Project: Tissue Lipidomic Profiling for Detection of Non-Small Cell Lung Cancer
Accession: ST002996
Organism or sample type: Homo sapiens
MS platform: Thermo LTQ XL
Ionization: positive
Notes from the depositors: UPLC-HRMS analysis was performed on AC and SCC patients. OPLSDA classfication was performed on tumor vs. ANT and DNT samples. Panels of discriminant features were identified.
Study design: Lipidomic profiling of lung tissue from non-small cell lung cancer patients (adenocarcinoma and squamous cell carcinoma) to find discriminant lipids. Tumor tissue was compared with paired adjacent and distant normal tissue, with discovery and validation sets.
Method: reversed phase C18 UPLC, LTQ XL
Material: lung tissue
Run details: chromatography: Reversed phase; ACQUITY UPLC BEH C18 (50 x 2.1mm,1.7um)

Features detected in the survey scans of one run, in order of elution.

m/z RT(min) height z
182.0092 2.45 1.8e5 -
121.9663 2.45 1.2e5 -
195.0877 2.45 1.1e5 -
413.2659 2.48 2.2e6 1
478.3889 2.48 1.2e6 1
637.4674 2.48 8.9e5 2
492.4046 2.48 8.0e5 1
510.3551 2.48 7.7e5 1
536.3709 2.48 3.6e5 1
470.4207 2.48 1.9e5 -
102.1001 2.48 1.4e5 -
170.1538 2.48 1.3e5 -
341.3526 2.48 1.1e5 -
566.9283 2.48 1.1e5 -
319.2991 2.50 2.9e6 1
436.3419 2.50 2.3e6 1
381.3836 2.50 2.2e6 1
615.4546 2.50 9.0e5 2
671.6439 2.50 8.2e5 1
374.2812 2.50 7.6e5 1
429.2397 2.50 2.9e5 -
367.3359 2.50 2.4e5 -
301.2890 2.50 2.0e5 -
367.3678 2.50 1.6e5 -
604.4333 2.50 1.4e5 -
372.2930 2.50 1.4e5 -
266.2476 2.50 1.4e5 -
224.2009 2.50 1.1e5 -
395.3745 2.50 1.0e5 -
369.3510 2.53 1.5e6 1
102.1316 2.53 1.3e6 -
401.3410 2.53 9.0e5 1
788.5425 2.53 5.2e5 1
336.3471 2.53 2.9e5 -
614.1421 2.53 2.4e5 -
615.1431 2.53 1.5e5 -
950.6336 2.53 1.4e5 1
238.2164 2.53 1.3e5 -
616.1405 2.53 1.0e5 -
593.4417 2.56 8.8e5 2
376.3415 2.56 3.5e5 -
341.3052 2.56 2.7e5 -
747.5905 2.56 2.5e5 1
690.5995 2.56 2.2e5 1
459.2398 2.56 1.9e5 -
198.1278 2.56 1.2e5 -
252.2321 2.56 1.0e5 -
224.1280 2.59 3.1e5 -
397.2708 2.59 2.9e5 1
439.3415 2.59 2.5e5 1
526.4469 2.59 2.1e5 -
136.0869 2.59 1.1e5 -
371.3154 2.62 2.1e6 1
490.4252 2.62 9.7e5 1
571.4283 2.62 6.5e5 2
416.3733 2.62 6.3e5 1
456.3683 2.62 4.5e5 1
393.2980 2.62 4.0e5 -
388.3420 2.62 2.5e5 -
484.3998 2.62 2.1e5 -
540.4623 2.62 1.9e5 -
116.1391 2.62 1.6e5 -
102.1001 2.64 1.6e5 -
536.4071 2.64 1.4e5 -
549.4154 2.67 6.2e5 2
814.5576 2.67 2.5e5 -
429.3725 2.67 1.1e5 -
144.9821 2.70 1.5e6 -
527.4026 2.70 5.3e5 2
596.4153 2.70 2.6e5 1
368.4248 2.73 7.6e5 1
397.3027 2.73 1.4e5 -
123.0918 2.73 1.2e5 -
138.0174 2.73 1.1e5 -
505.3897 2.76 3.6e5 2
102.1401 2.76 2.0e5 -
103.9556 2.76 1.1e5 -
479.3730 2.78 3.6e5 1
538.4229 2.81 5.4e5 1
298.3103 2.81 4.1e5 1
483.3765 2.81 3.3e5 2
564.4386 2.81 3.1e5 1
815.5610 2.81 1.4e5 -
441.3345 2.81 1.1e5 -
431.1787 2.84 2.2e6 1
324.3259 2.84 7.4e5 1
223.0632 2.84 2.7e5 -
299.0614 2.84 2.2e5 -
523.1152 2.84 1.8e5 -
904.6913 2.84 1.3e5 -
247.1658 2.84 1.1e5 -
538.1444 2.87 2.0e6 1
478.1779 2.87 1.1e6 1
371.1010 2.87 5.5e5 1
565.4037 2.87 2.5e5 1
461.3632 2.87 2.3e5 2
102.1558 2.87 1.5e5 -
301.1408 2.90 6.8e5 1
622.4435 2.90 3.5e5 1
522.1185 2.90 2.7e5 -
473.3182 2.90 2.4e5 -
297.0824 2.90 2.2e5 -
344.2274 2.90 1.4e5 -
560.4221 2.90 1.3e5 -
102.1252 2.93 1.3e6 -
494.3605 2.93 9.0e5 1
582.3763 2.93 2.3e5 1
520.3760 2.93 2.0e5 1
860.6653 2.93 1.4e5 1
362.3416 2.93 1.4e5 -
574.4385 2.93 1.3e5 -
425.2146 2.93 1.3e5 -
521.1181 2.98 5.5e5 -
590.4540 3.01 5.9e5 1
816.6392 3.01 1.7e5 1
463.3780 3.01 1.5e5 -
510.4517 3.04 1.2e6 1
484.4359 3.07 1.1e6 1
241.2217 3.07 1.2e5 -
227.2062 3.07 1.1e5 -
546.3911 3.10 1.8e5 1
102.1002 3.10 1.7e5 -
467.2439 3.10 1.6e5 1
772.6135 3.10 1.5e5 1
453.8454 3.10 1.4e5 -
222.1124 3.10 1.1e5 -
225.2091 3.13 2.5e5 -
427.2516 3.13 1.7e5 1
116.1489 3.13 1.6e5 -
610.4307 3.15 8.9e5 1
485.4672 3.15 2.3e5 -
317.1147 3.15 1.9e5 -
674.4749 3.15 1.1e5 -
118.0864 3.18 2.6e6 -
435.3469 3.18 6.4e5 -
239.2248 3.18 3.3e5 -
728.5872 3.18 1.8e5 1
102.1163 3.21 2.3e5 -
448.2906 3.21 1.2e5 -
536.4669 3.24 6.2e5 1
429.4050 3.24 5.9e5 1
116.1475 3.24 3.3e5 -
443.3956 3.24 1.5e5 -
586.4673 3.27 7.7e5 1
398.3447 3.27 7.2e5 1
962.6706 3.27 4.9e5 -
367.3180 3.27 4.9e5 -
684.5607 3.27 1.7e5 -
520.4360 3.27 1.3e5 -
465.3756 3.27 1.1e5 -
730.2439 3.30 5.7e5 1
441.2974 3.30 3.7e5 -
102.1394 3.30 2.2e5 -
642.4357 3.30 1.8e5 -
540.4260 3.30 1.4e5 -
932.6233 3.30 1.2e5 -
529.5008 3.30 1.1e5 -
421.2512 3.33 3.2e5 -
445.1193 3.33 2.9e5 -
640.5343 3.33 2.6e5 -
223.0631 3.33 1.7e5 -
425.3776 3.33 1.6e5 -
493.3497 3.33 1.2e5 -
939.5945 3.35 9.7e5 1
955.5667 3.35 7.9e5 1
371.1004 3.35 3.6e5 -
334.3087 3.35 3.4e5 -
422.2929 3.35 2.5e5 -
621.6290 3.35 2.3e5 -
620.6169 3.35 2.0e5 -
667.1757 3.35 1.6e5 -
216.1594 3.35 1.2e5 -
798.5640 3.35 1.2e5 -
103.8477 3.35 1.0e5 -
934.6387 3.38 2.9e6 1
647.6445 3.38 6.1e5 1
676.5310 3.38 4.5e5 1
528.4981 3.38 3.2e5 -
339.1507 3.38 2.0e5 -
652.4987 3.38 1.5e5 -
172.1525 3.38 1.5e5 -
186.1852 3.38 1.5e5 -
488.3941 3.41 1.1e6 1
344.3484 3.41 4.6e5 -
338.2682 3.41 3.8e5 -
671.6424 3.41 2.1e5 -
137.0249 3.41 1.9e5 -
429.3724 3.41 1.6e5 -
102.0919 3.41 1.6e5 -
102.1560 3.41 1.5e5 -
236.1674 3.41 1.5e5 -
144.0655 3.41 1.4e5 -
433.3310 3.41 1.4e5 -
442.3005 3.41 1.3e5 -
116.0990 3.41 1.2e5 -
219.1742 3.41 1.2e5 -
419.3152 3.44 1.8e6 1
406.3286 3.44 1.8e6 1
268.2633 3.44 5.8e5 -
338.3808 3.44 5.2e5 -
